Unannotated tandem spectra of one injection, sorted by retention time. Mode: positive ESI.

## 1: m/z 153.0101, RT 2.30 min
78.996	38.2
87.904	7.1
97.008	100.0
101.013	13.2
104.992	19.9
106.974	16.1
108.955	8.2
108.991	10.9
109.012	32.2
110.020	21.8
114.006	9.2
118.016	23.3
123.008	28.6
132.019	8.6
138.993	8.9
140.980	45.8
141.016	42.9
141.988	14.3

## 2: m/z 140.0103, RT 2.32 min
78.995	26.4
80.993	23.1
88.991	7.7
89.951	12.5
97.008	73.2
99.003	100.0
104.015	9.9
106.970	9.8
110.011	27.6
113.023	14.1
118.019	9.8
118.999	21.3
120.014	8.9
122.926	6.2
124.964	40.9
125.001	7.2
126.991	7.7
127.990	6.4

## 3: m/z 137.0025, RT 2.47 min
76.994	6.2
77.962	5.7
77.988	29.9
86.004	34.8
86.890	8.1
86.991	82.7
88.000	4.3
88.992	3.9
90.114	4.3
94.987	3.2
95.010	100.0
95.999	85.7
97.003	5.3
100.990	9.2
104.014	46.8
105.008	7.3
107.992	5.4
125.011	11.6

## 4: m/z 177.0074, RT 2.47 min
76.995	6.3
77.988	5.2
86.002	21.9
86.995	17.4
87.997	8.4
95.009	100.0
96.005	36.6
97.001	10.4
104.015	51.5
105.012	15.1
107.002	7.7
108.994	6.8
116.006	26.6
117.004	29.9
118.001	12.2
125.012	8.8
126.010	10.4
146.009	6.9

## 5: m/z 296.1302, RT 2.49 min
176.980	5.8
180.083	3.0
194.992	3.2
208.075	3.3
209.087	2.8
218.974	3.1
223.101	6.9
236.987	10.3
237.077	16.4
238.084	3.6
251.094	3.6
252.101	18.1
253.106	3.4
265.076	8.6
266.082	7.3
280.096	53.0
281.105	20.3
296.129	100.0

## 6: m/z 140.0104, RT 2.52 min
78.995	30.5
80.021	13.8
80.990	7.6
88.993	14.1
90.987	8.3
93.984	11.8
95.962	17.0
97.005	87.5
99.004	100.0
101.994	8.1
109.991	7.0
110.011	14.0
117.015	12.5
118.998	17.6
124.961	14.4
125.976	18.3
126.998	7.2
127.950	13.5

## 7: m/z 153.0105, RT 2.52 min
78.996	41.6
79.019	5.5
91.991	6.2
97.008	100.0
100.994	7.1
101.015	27.0
104.995	13.4
108.990	16.5
109.013	10.7
110.018	13.9
118.016	11.3
123.007	26.4
127.002	13.0
132.015	17.6
136.954	5.5
138.999	5.9
140.979	21.3
141.019	23.8

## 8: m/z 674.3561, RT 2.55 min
132.030	3.3
140.011	4.8
181.052	10.7
182.057	3.5
406.213	2.9
441.264	3.6
458.189	3.1
458.290	69.7
459.291	14.1
620.313	3.1
620.345	3.0
623.642	4.0
638.335	15.3
656.215	2.9
656.342	49.3
657.347	21.5
658.349	4.9
674.357	100.0

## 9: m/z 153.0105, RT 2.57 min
78.996	37.9
79.021	8.1
88.991	21.4
97.008	100.0
101.014	19.2
104.965	7.7
104.994	17.2
109.013	11.4
110.019	52.1
120.955	5.6
122.969	16.5
123.009	28.0
136.971	6.0
137.923	5.9
138.999	9.9
140.983	16.0
141.018	10.5
141.989	15.2

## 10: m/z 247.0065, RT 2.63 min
90.903	21.5
99.005	4.8
108.915	12.2
125.002	14.1
125.976	5.8
140.996	15.6
143.012	55.0
143.984	31.9
144.017	5.6
153.894	25.7
159.008	100.0
168.918	28.6
168.993	23.6
171.906	36.0
186.928	58.4
187.003	51.3
189.918	20.7
204.938	6.5

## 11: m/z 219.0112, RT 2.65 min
79.000	3.2
79.019	3.4
97.008	3.4
99.006	8.3
116.003	4.8
122.988	7.9
125.975	4.5
129.965	3.4
134.958	3.4
140.014	4.0
140.998	19.9
143.984	48.7
152.971	3.8
158.952	9.8
159.009	100.0
161.008	3.2
163.992	5.9
219.011	10.8

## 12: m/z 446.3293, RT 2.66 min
79.021	0.5
81.065	0.5
98.099	1.6
105.071	0.9
111.104	2.1
112.113	14.8
113.113	0.6
119.087	0.6
133.100	0.8
145.102	0.7
159.119	1.3
163.139	0.6
253.198	0.7
384.289	0.9
410.309	1.4
428.318	3.3
429.322	0.8
446.328	100.0

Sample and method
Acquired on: Maxis II HD Bruker q-TOF
Preparation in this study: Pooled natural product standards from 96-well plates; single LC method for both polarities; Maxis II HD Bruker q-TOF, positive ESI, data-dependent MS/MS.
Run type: standard
Project: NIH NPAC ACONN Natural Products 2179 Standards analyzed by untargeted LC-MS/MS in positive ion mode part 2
